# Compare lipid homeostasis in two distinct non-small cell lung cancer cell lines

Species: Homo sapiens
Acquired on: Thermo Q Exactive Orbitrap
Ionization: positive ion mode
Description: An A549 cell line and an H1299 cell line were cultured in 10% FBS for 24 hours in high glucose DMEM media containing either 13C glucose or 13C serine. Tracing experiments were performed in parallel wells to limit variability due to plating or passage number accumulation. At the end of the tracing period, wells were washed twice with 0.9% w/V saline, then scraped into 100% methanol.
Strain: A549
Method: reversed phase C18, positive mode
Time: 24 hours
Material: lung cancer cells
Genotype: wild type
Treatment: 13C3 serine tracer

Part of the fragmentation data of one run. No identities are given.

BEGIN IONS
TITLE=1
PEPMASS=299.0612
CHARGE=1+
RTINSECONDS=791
285.0273 100
283.0482 56
299.0617 35
268.9947 15
227.0401 10
91.0573 8
73.0467 7
267.0173 6
243.2277 6
116.0016 6
57.0697 5
END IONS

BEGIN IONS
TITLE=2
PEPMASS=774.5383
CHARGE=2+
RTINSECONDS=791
774.5362 100
167.9795 93
184.0732 84
124.9372 35
185.9901 33
731.4930 12
226.0215 9
631.5677 8
185.0761 7
74.0964 6
86.0964 6
120.9657 4
307.4117 4
164.0083 4
END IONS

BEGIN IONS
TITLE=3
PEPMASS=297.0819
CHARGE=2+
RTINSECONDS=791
299.0610 100
283.0299 19
281.0502 10
266.9983 4
91.0573 3
225.0423 2
73.0467 2
265.0191 2
END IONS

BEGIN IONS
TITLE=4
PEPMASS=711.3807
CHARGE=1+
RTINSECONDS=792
57.0701 100
484.4424 88
71.0853 87
581.9122 87
474.3804 85
81.0698 78
174.1073 74
90.0688 65
77.0535 58
END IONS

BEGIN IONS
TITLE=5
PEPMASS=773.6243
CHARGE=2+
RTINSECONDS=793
184.0730 100
185.0768 13
86.0963 8
124.9996 4
632.5640 2
60.0809 2
355.1225 1
87.0995 1
484.5054 1
712.6192 1
57.0698 1
461.8741 1
695.5308 1
123.1174 1
END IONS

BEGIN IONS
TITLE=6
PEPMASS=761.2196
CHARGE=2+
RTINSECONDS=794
184.0730 100
299.0607 10
86.0962 9
300.0609 8
91.0572 8
167.0547 7
301.0590 6
185.0765 5
73.0467 5
60.0557 5
360.0272 5
361.0244 4
239.0948 4
302.0598 3
END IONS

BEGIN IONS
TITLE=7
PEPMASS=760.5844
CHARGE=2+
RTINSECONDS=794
184.0730 100
299.0613 16
167.0550 11
91.0572 11
301.0589 10
359.0274 8
86.0962 8
300.0614 7
619.5659 6
239.0943 6
73.0466 6
361.0244 6
225.0427 4
360.0266 4
END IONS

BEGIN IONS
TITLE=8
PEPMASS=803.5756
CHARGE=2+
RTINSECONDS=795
184.0731 100
185.0763 11
120.9659 10
86.0963 8
164.0080 6
760.5309 4
124.9993 4
662.5565 4
60.0809 2
95.0853 2
93.0699 2
307.2974 2
145.9975 1
491.2458 1
END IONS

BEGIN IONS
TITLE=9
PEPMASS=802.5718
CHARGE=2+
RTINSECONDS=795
184.0730 100
120.9659 10
164.0079 9
86.0963 7
759.5281 4
124.9995 3
661.5547 3
491.2531 3
307.2982 2
95.0852 2
81.0695 2
121.1006 1
60.0808 1
93.0696 1
END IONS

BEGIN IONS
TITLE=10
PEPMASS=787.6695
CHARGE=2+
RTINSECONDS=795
184.0730 100
86.0962 8
266.2741 7
267.2780 5
124.9997 4
185.0769 3
646.5790 3
60.0808 2
211.0081 2
104.1068 2
91.9979 1
393.2613 1
END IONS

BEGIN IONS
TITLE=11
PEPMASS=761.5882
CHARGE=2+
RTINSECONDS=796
184.0730 100
167.0548 13
185.0764 11
91.0573 11
299.0615 11
300.0614 10
86.0961 8
301.0597 7
73.0467 5
360.0269 5
239.0948 5
124.9996 4
361.0264 4
149.0445 4
END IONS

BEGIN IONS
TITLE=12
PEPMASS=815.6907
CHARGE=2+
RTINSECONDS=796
184.0730 100
211.0077 11
185.0772 8
86.0962 7
120.9659 4
124.9994 3
95.0855 2
605.5462 1
627.5305 1
67.0544 1
60.0808 1
111.1168 1
341.3035 1
104.1065 1
END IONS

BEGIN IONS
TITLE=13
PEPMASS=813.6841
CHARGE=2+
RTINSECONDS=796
184.0730 100
86.0962 8
124.9997 3
207.9979 1
120.9660 1
60.0808 1
209.0015 1
630.5944 1
211.0081 1
END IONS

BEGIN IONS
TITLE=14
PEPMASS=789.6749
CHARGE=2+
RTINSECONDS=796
184.0730 100
86.0962 8
185.0766 7
124.9996 4
60.0808 2
104.1067 1
END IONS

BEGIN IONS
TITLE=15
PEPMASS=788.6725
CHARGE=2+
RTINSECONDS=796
184.0731 100
86.0962 9
185.0770 4
124.9997 3
60.0808 2
266.2738 1
104.1068 1
END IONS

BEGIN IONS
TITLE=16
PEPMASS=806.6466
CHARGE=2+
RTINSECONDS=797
806.6449 100
184.0728 16
71.0853 5
417.3381 4
799.0439 3
441.6566 3
154.5403 3
453.9588 3
89.1317 3
334.6719 3
93.9622 3
95.0854 3
85.1008 3
174.4424 3
END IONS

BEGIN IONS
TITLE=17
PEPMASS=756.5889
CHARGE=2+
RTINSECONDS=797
367.3198 100
71.0855 53
57.0700 52
85.1010 43
339.2888 34
57.0336 30
95.0852 28
81.0697 26
69.0698 25
97.1010 23
83.0853 23
67.0542 19
109.1011 16
615.5659 16
END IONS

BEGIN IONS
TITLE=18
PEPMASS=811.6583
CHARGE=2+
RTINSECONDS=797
628.5914 100
146.9815 61
184.0731 58
86.0962 46
752.5820 32
264.2603 11
811.6592 8
91.9977 7
185.0752 7
265.2643 6
627.5911 5
793.2270 4
57.0699 4
71.0727 4
END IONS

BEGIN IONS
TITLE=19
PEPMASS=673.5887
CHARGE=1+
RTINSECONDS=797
673.5825 100
305.2447 90
91.9906 65
614.0418 49
151.8639 44
144.0141 43
669.9948 42
121.1002 37
272.7890 35
315.7283 31
55.0439 27
END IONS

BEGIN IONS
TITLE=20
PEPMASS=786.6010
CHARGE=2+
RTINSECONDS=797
184.0731 100
266.2746 93
253.2711 11
284.2847 11
265.2714 10
645.5807 10
86.0961 7
264.2674 5
95.0854 4
69.0699 3
588.5938 3
606.6149 2
83.0853 2
57.0700 2
END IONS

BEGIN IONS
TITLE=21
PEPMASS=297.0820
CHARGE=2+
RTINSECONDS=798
299.0610 100
283.0299 19
281.0503 10
266.9985 3
91.0572 3
73.0467 2
225.0424 2
265.0186 2
END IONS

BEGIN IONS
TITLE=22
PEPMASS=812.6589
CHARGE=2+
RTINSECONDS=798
629.5939 100
184.0731 65
146.9815 46
86.0963 43
753.5869 27
266.2750 25
628.5887 18
207.9977 14
589.5994 6
87.0996 5
812.6631 5
124.9995 5
753.7152 5
760.6164 4
END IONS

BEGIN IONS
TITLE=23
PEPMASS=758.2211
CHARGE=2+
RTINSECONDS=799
299.0609 100
184.0730 65
167.0550 51
359.0281 47
91.0572 37
239.0948 27
73.0468 26
367.3202 23
368.3240 21
344.9742 18
225.0427 18
355.0684 17
149.0449 16
57.0699 14
END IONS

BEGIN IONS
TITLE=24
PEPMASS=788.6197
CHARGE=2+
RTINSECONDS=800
184.0730 100
185.0766 10
86.0962 9
124.9995 4
60.0809 2
104.1069 1
END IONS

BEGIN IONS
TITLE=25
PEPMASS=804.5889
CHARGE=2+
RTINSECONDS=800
184.0731 100
385.2720 50
67.0542 18
420.3215 16
185.0763 16
95.0852 15
322.3448 15
91.0540 14
120.9658 12
93.0698 12
86.0961 11
81.0696 11
57.0699 10
107.0854 9
END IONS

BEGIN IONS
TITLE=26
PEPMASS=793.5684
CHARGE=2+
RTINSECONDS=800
605.5480 100
184.0733 38
264.2678 34
265.2725 33
95.0854 29
71.0855 24
81.0698 24
57.0699 21
109.1010 17
83.0853 17
97.1010 16
69.0698 15
185.0760 15
67.0541 15
END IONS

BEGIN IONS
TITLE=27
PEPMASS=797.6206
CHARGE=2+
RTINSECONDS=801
738.5515 100
86.0962 98
146.9813 91
71.0854 76
57.0700 73
592.5773 61
85.1011 58
184.0732 55
57.0336 36
614.5513 36
783.4838 17
554.9700 17
573.4034 15
613.5469 14
END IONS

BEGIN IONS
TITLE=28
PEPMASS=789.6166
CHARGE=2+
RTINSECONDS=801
184.0730 100
86.0962 9
185.0765 5
124.9996 4
60.0808 2
104.1068 2
186.0779 1
END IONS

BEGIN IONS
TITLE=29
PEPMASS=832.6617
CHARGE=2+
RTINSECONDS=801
832.6607 100
184.0729 34
185.0763 7
205.6271 6
217.9195 5
273.4280 5
271.8822 5
97.2281 5
200.7894 4
146.9830 4
137.8087 4
176.8354 4
83.0853 4
60.8687 4
END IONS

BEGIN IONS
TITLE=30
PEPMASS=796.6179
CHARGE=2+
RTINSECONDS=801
146.9815 100
86.0962 67
737.5437 60
71.0855 57
57.0700 56
85.1010 37
591.5689 34
184.0732 33
57.0337 25
613.5613 18
267.2781 13
266.2748 12
95.0854 7
419.3167 6
END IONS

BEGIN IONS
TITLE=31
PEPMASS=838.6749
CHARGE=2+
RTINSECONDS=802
655.6091 100
146.9816 37
86.0962 35
779.6053 30
184.0732 25
654.6060 10
838.6724 8
615.6189 6
87.0993 5
91.9979 4
830.9348 4
688.7446 3
431.7398 3
213.7407 3
END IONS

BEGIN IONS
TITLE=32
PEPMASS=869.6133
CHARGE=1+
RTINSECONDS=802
628.5892 100
752.5836 75
146.9817 70
86.0962 63
626.5817 46
750.5690 41
811.6545 26
91.9912 15
622.1226 13
575.5631 13
591.5659 12
627.5837 12
849.7887 12
207.9980 12
END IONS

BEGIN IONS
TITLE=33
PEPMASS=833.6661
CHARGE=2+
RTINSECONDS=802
833.6645 100
184.0730 36
168.9627 6
239.3826 5
151.7347 5
244.7327 5
419.7447 5
506.2774 5
141.5483 4
102.9501 4
144.1349 4
256.2708 4
86.2977 4
67.2232 4
END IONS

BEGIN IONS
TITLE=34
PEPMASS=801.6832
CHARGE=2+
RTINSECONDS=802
184.0730 100
86.0963 8
658.5818 4
124.9997 4
660.5802 2
185.0768 2
57.0699 1
81.0697 1
95.0850 1
103.8280 1
380.3751 1
820.6529 1
69.0696 1
661.3922 1
END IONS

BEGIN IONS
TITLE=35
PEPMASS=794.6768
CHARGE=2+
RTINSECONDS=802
266.2746 100
606.5531 18
146.9811 13
253.2704 11
284.2859 11
265.2719 9
95.0851 9
184.0729 7
97.1009 6
57.0700 6
71.0855 5
81.0697 5
69.0696 5
83.0854 5
END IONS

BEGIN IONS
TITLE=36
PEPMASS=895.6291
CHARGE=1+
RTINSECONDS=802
654.6068 100
146.9812 59
86.0963 57
778.6042 48
652.5952 36
627.5834 26
776.5852 25
837.6675 20
91.9917 19
751.5734 12
808.7197 12
557.1863 11
479.8419 11
354.8188 10
END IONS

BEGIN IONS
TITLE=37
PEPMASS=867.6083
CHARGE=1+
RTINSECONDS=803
184.0730 100
626.5837 31
86.0962 24
750.5759 18
146.9814 12
185.0762 12
809.6465 5
91.9991 4
666.0768 3
739.3143 3
507.4610 3
506.3104 3
104.1063 3
167.9165 3
END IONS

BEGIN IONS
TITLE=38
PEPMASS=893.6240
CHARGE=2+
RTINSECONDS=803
652.6005 100
776.5923 56
146.9814 44
86.0963 41
835.6630 25
628.5856 18
752.5765 13
184.0733 7
607.7085 6
180.5311 5
81.7361 5
158.5493 5
176.2894 5
240.8706 5
END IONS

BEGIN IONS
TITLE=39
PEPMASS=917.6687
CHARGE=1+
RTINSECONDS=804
652.5981 100
776.5919 61
184.0730 61
86.0964 32
146.9813 28
835.6581 19
355.1258 6
124.9372 5
832.6705 5
338.0435 5
139.8325 4
652.7055 4
END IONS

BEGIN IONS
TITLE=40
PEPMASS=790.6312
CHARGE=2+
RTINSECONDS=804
184.0731 100
185.0768 11
86.0963 8
124.9996 3
186.0783 2
60.0808 2
605.5465 1
104.1068 1
END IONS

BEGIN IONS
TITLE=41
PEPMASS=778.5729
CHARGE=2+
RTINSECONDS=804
164.0080 100
120.9658 64
184.0734 56
735.5259 39
637.5508 38
95.0853 34
81.0697 33
83.0854 28
79.0541 27
67.0540 25
93.0697 24
115.0320 21
69.0697 21
63.1330 19
END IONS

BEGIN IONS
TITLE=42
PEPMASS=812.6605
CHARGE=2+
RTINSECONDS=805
266.2746 100
184.0731 69
146.9815 65
629.5985 59
86.0963 36
753.5841 24
265.2713 14
284.2848 14
207.9973 11
607.5631 10
253.2717 9
628.5869 8
95.0856 7
71.0855 7
END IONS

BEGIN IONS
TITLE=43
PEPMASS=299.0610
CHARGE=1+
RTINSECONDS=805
285.0274 100
283.0489 46
299.0612 38
268.9966 20
91.0572 16
73.0470 8
227.0384 6
161.1927 5
219.8340 5
267.0163 5
58.0154 5
80.9877 5
57.9851 4
END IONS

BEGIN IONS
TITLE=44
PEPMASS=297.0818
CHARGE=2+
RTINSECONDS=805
299.0609 100
283.0297 20
281.0501 10
266.9982 4
91.0572 3
225.0426 2
73.0468 2
265.0186 2
END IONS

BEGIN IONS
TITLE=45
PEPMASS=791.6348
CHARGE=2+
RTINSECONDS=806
184.0730 100
185.0767 15
86.0963 8
186.0777 4
124.9997 4
606.5508 2
60.0809 2
95.0851 2
87.0994 2
603.5317 2
81.0696 1
END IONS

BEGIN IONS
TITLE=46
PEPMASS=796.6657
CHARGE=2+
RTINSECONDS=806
264.2681 100
146.9815 30
86.0962 25
737.5387 22
250.2520 22
57.0700 17
85.1010 17
252.2687 16
71.0854 16
184.0732 15
591.5671 13
616.6020 9
282.2778 8
613.5424 6
END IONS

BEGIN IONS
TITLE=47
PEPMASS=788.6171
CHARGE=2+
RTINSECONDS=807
184.0731 100
185.0768 10
86.0963 8
124.9996 3
60.0808 2
87.0994 1
END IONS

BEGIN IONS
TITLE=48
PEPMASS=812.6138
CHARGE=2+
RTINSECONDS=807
146.9815 100
266.2748 67
184.0733 59
86.0962 46
629.5850 27
753.5840 20
607.5626 17
207.9977 17
57.0700 11
85.1011 8
628.5906 8
71.0855 8
95.0853 8
81.0697 7
END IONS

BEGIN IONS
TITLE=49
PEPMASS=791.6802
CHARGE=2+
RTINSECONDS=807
184.0731 100
185.0767 15
86.0963 8
124.9996 3
186.0773 3
606.5502 2
603.5324 2
87.0995 1
104.1066 1
95.0852 1
60.0808 1
83.0854 1
END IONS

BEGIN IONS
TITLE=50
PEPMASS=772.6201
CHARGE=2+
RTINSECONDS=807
184.0731 100
86.0961 6
124.9998 3
434.8691 2
236.2709 2
623.8994 2
261.3145 2
174.3017 2
144.0941 2
104.9586 2
103.1936 2
201.7585 2
84.9253 2
81.0701 2
END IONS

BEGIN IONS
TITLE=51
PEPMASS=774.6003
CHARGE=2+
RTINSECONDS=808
184.0730 100
86.0962 6
633.5798 6
124.9993 3
95.0853 2
104.1067 2
81.0695 1
57.0699 1
109.1010 1
74.0963 1
60.0807 1
69.0698 1
71.0853 1
97.1009 1
END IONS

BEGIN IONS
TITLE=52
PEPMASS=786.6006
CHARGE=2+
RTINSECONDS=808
184.0730 100
86.0965 7
266.2758 3
121.1434 3
580.5544 3
176.0197 3
556.6457 2
68.1483 2
97.1536 2
122.7450 2
94.6521 2
130.5452 2
63.3631 2
56.8683 2
END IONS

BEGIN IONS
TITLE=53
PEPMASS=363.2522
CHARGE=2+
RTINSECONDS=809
149.0230 100
57.0700 91
104.9922 4
99.1167 3
167.0328 2
164.4453 2
321.9971 2
74.9661 2
148.1488 2
116.3062 2
117.2682 2
341.0634 2
83.0851 1
END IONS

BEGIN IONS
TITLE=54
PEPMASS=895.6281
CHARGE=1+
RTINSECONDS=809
654.6053 100
778.5965 66
146.9812 62
86.0962 59
652.5967 53
776.5944 37
837.6647 26
91.9970 14
835.6537 11
71.0728 10
133.1404 9
356.2766 8
675.3395 8
657.2814 8
END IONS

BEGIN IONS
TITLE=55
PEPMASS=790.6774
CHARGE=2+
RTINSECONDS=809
184.0731 100
86.0963 8
124.9996 3
185.0769 3
60.0809 2
605.5458 1
END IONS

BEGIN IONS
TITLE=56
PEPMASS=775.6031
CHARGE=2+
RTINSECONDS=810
184.0731 100
634.5841 33
185.0765 14
95.0852 9
86.0963 9
57.0700 7
71.0855 7
81.0697 7
83.0853 6
109.1009 5
97.1010 5
67.0541 4
69.0697 4
633.5782 4
END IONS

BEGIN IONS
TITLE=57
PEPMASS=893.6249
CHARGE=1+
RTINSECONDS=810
652.5997 100
776.5878 53
146.9814 34
86.0962 26
835.6654 17
184.0723 9
300.8173 7
697.0322 7
304.6993 7
285.8445 6
131.9653 6
68.0377 6
END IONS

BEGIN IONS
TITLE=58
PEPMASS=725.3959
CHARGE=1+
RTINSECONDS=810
111.1169 100
123.1165 97
121.1012 95
95.0857 93
57.0701 91
635.2106 87
72.0817 79
330.6737 72
389.2146 72
81.0695 71
406.1783 70
END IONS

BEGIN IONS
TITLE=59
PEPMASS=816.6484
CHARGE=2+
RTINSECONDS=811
184.0730 100
185.0766 12
86.0962 7
124.9996 3
60.0808 2
186.0772 1
END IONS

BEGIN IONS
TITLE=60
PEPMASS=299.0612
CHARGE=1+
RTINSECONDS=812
285.0273 100
283.0480 47
299.0621 39
268.9953 18
73.0467 15
91.0574 12
267.0155 9
62.9818 9
284.0304 8
281.0543 8
214.8389 7
189.7913 7
102.9287 6
119.8808 6
END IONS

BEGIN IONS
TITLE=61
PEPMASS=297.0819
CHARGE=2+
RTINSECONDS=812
299.0608 100
283.0296 19
281.0500 10
266.9980 3
91.0572 3
225.0418 2
73.0466 2
265.0179 2
END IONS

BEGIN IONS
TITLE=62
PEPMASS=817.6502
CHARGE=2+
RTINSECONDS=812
184.0730 100
185.0765 17
86.0962 8
186.0779 5
124.9996 4
60.0808 2
104.1064 1
END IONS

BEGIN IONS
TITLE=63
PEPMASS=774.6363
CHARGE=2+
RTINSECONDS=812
184.0730 100
633.5799 90
95.0853 26
57.0700 19
71.0854 17
81.0697 16
109.1010 15
83.0854 15
69.0698 14
97.1010 14
85.1010 11
123.1166 9
67.0542 8
121.1008 8
END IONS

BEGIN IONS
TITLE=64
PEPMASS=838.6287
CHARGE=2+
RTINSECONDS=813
146.9814 100
655.6137 68
86.0962 48
779.6011 25
654.6067 13
633.5767 12
184.0729 7
71.0854 7
615.6108 7
109.1011 6
95.0854 5
748.4968 5
97.1006 5
81.0696 5
END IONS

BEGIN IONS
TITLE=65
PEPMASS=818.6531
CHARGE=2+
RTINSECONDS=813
184.0730 100
185.0766 22
86.0963 12
186.0772 10
167.9789 5
124.9994 4
60.0809 4
185.9900 3
807.2208 2
163.8741 2
506.2556 2
87.0995 2
150.8573 2
67.0544 2
END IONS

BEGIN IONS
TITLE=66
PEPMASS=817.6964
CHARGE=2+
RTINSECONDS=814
184.0730 100
185.0765 14
86.0962 7
124.9995 4
186.0777 3
60.0808 1
104.1067 1
87.0995 1
END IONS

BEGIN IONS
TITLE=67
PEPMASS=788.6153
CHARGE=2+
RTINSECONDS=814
184.0730 100
86.0962 6
608.6220 5
185.0766 5
124.9995 3
60.0806 2
286.3016 2
340.3554 1
END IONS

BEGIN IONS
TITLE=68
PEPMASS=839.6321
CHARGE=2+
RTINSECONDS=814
184.0732 100
146.9815 60
86.0963 35
656.5584 20
634.5823 11
95.0851 8
780.5742 7
107.9415 4
292.6895 4
96.1354 3
114.5286 3
271.1227 3
81.0697 3
79.3732 3
END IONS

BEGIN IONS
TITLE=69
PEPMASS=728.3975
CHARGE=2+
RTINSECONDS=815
95.0857 100
171.0134 93
71.0854 91
339.2879 89
81.0696 88
191.5807 87
147.8683 76
355.0671 74
57.0700 74
154.7007 70
104.1831 68
324.3712 67
354.9346 65
218.6647 62
END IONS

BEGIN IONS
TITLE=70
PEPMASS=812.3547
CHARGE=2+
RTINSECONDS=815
104.9921 100
184.0728 33
146.9816 21
207.9978 12
86.0962 9
95.0851 5
730.3459 4
143.7931 4
356.1547 4
671.5882 4
215.6607 4
81.0696 4
120.9651 4
353.4262 3
END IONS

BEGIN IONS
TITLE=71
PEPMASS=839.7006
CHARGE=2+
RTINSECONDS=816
184.0731 100
146.9815 37
86.0962 20
656.5613 12
634.5829 7
124.9997 4
780.5698 4
95.0853 2
83.0855 2
71.0856 2
123.1166 2
69.0697 2
85.1011 1
121.1007 1
END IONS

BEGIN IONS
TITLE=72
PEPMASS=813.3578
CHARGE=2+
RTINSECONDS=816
184.0730 100
86.0962 8
124.9994 4
60.0807 2
104.9921 2
104.1067 1
END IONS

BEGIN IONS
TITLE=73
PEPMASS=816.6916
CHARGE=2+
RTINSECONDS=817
184.0729 100
86.0962 8
124.9995 3
60.0808 2
185.0766 2
END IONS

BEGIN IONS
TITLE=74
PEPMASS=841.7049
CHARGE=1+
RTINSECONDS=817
184.0730 100
86.0963 10
185.0764 7
124.9996 4
146.9813 3
60.0810 3
789.3668 1
825.9378 1
754.0601 1
636.5743 1
832.9661 1
484.8373 1
475.1470 1
443.0869 1
END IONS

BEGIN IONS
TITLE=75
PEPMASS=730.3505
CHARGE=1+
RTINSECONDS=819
625.4216 100
433.3943 77
85.9802 77
136.9120 74
119.1067 71
END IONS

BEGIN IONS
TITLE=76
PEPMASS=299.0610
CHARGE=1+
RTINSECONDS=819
285.0277 100
283.0481 53
299.0620 27
268.9970 17
91.0572 13
73.0466 12
267.0159 9
135.0030 6
103.1378 5
246.2040 5
83.0848 5
END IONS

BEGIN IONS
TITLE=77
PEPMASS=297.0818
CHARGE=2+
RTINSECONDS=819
299.0610 100
283.0298 19
281.0501 11
91.0572 3
266.9987 3
225.0424 3
73.0467 2
265.0190 1
END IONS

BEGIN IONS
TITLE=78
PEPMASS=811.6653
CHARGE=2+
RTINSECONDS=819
628.5961 100
146.9813 97
86.0961 51
752.5893 46
184.0728 39
811.6636 15
104.9922 10
578.3955 8
692.2777 7
483.7170 7
96.9548 6
242.2952 6
81.0863 6
121.2252 5
END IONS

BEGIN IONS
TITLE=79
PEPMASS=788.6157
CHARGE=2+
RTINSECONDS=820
184.0730 100
86.0963 8
80.9477 5
124.9995 5
185.0757 4
95.0855 2
60.0807 2
560.8906 1
154.0374 1
272.5207 1
566.3781 1
584.4377 1
104.1069 1
161.8572 1
END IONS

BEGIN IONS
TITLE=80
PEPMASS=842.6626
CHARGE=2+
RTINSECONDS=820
184.0730 100
86.0962 9
124.9993 4
185.0766 3
60.0807 2
91.9915 1
104.1067 1
END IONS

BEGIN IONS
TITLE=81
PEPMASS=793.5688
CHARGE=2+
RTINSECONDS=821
184.0729 100
605.5491 44
185.0761 22
95.0856 12
186.0772 10
81.0697 9
86.0960 8
109.1012 8
57.0699 6
97.1008 6
71.0853 6
85.1009 6
69.0699 6
83.0854 5
END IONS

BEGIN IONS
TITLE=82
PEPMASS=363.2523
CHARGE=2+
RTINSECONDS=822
149.0231 100
57.0700 92
104.9922 2
99.1166 2
262.8277 2
361.2090 2
107.6650 2
105.7761 2
88.8323 2
68.2096 2
124.9806 2
160.8416 2
88.0161 1
101.7787 1
END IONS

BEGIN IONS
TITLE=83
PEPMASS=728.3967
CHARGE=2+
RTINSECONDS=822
60.0558 100
171.0137 14
491.8375 12
695.7729 11
437.3688 10
56.1689 9
177.9971 9
271.1326 9
652.4527 9
156.1871 9
396.1560 9
391.4808 9
307.4724 8
299.9943 8
END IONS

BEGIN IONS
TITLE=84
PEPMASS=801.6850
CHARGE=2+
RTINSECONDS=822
184.0730 100
660.5991 10
86.0962 7
266.2751 4
124.9995 3
69.0697 3
95.0853 2
267.2776 2
83.0851 2
81.0696 2
659.5955 2
60.0809 2
97.1009 2
109.1008 2
END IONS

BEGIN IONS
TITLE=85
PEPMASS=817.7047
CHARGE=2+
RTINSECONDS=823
184.0730 100
185.0766 10
86.0962 7
124.9998 3
60.0808 1
186.0777 1
END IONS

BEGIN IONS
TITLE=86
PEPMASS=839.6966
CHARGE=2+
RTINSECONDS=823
184.0730 100
146.9814 29
86.0962 17
656.6131 9
780.6157 6
124.9993 4
69.0698 2
60.0809 2
634.5740 2
656.5383 2
617.5250 2
109.1011 2
169.4271 1
59.0474 1
END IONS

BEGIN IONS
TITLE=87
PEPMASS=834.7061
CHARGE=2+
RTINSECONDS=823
184.0730 100
185.0769 13
86.0962 8
124.9995 2
104.1067 2
391.4949 1
186.0778 1
87.0999 1
165.1749 1
340.1396 1
755.7106 1
389.9503 1
107.4679 1
93.9064 1
END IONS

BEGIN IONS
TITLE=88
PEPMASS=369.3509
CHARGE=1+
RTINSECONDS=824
369.3485 100
147.1166 69
161.1322 63
95.0854 49
109.1010 47
135.1166 45
324.3252 38
175.1479 34
81.0697 32
149.1323 28
83.0853 23
123.1167 23
215.1791 19
97.1009 19
END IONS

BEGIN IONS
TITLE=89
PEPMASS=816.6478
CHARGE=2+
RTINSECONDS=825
184.0730 100
86.0962 8
185.0765 7
124.9995 3
60.0808 2
104.1068 1
END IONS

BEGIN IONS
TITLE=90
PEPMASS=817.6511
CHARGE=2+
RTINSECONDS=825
184.0730 100
86.0963 8
185.0767 7
124.9996 4
60.0808 2
104.1066 1
186.0779 1
END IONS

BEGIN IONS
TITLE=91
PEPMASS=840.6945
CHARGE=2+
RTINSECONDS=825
184.0730 100
657.6298 38
146.9814 35
86.0962 24
781.6188 17
185.0760 8
635.6416 5
87.0993 4
160.7030 4
207.9975 4
485.8733 4
147.9852 3
160.1366 3
264.6637 3
END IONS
